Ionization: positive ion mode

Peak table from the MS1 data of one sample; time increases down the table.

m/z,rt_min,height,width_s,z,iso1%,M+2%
391.300,17.74,1.5e2,2,-,-,-
703.553,17.74,1.4e2,5,1,66,-
542.566,17.74,1.2e2,6,-,-,-
716.704,17.74,1.2e2,10,-,-,-
706.715,17.74,1.1e2,15,-,-,-
681.565,17.74,9.8e1,4,-,-,-
414.407,17.74,8.5e1,5,-,-,-
667.559,17.74,8.1e1,4,-,-,-
1040.926,17.74,7.0e1,17,-,-,-
729.706,17.74,5.5e1,4,-,-,-
408.360,17.75,2.0e2,14,-,-,-
434.373,17.75,1.8e2,5,-,-,-
601.547,17.75,1.7e2,8,-,-,-
460.392,17.75,1.7e2,31,-,-,-
666.684,17.75,1.7e2,14,-,-,-
598.630,17.75,1.5e2,15,-,-,-
726.646,17.75,1.4e2,10,-,-,-
483.382,17.75,1.1e2,5,-,-,-
718.718,17.75,1.1e2,9,-,-,-
525.424,17.75,1.0e2,6,-,-,-
653.555,17.75,9.6e1,4,-,-,-
469.349,17.75,9.3e1,5,-,-,-
430.338,17.75,9.2e1,9,-,-,-
367.318,17.75,7.6e1,18,-,-,-
749.548,17.75,6.4e1,5,-,-,-
470.469,17.76,2.0e2,12,-,-,-
527.435,17.76,2.0e2,17,-,-,-
455.432,17.76,2.0e2,3,-,-,-
626.561,17.76,1.9e2,3,-,-,-
512.417,17.76,1.8e2,95,-,-,-
641.562,17.76,1.7e2,5,-,-,-
469.358,17.76,1.3e2,9,-,-,-
680.694,17.76,1.3e2,7,-,-,-
432.360,17.76,1.3e2,42,-,-,-
595.478,17.76,1.1e2,4,-,-,-
746.574,17.76,9.9e1,13,-,-,-
701.675,17.76,9.5e1,3,-,-,-
733.564,17.76,8.3e1,5,-,-,-
744.593,17.76,7.0e1,6,-,-,-
555.574,17.77,1.8e2,7,-,-,-
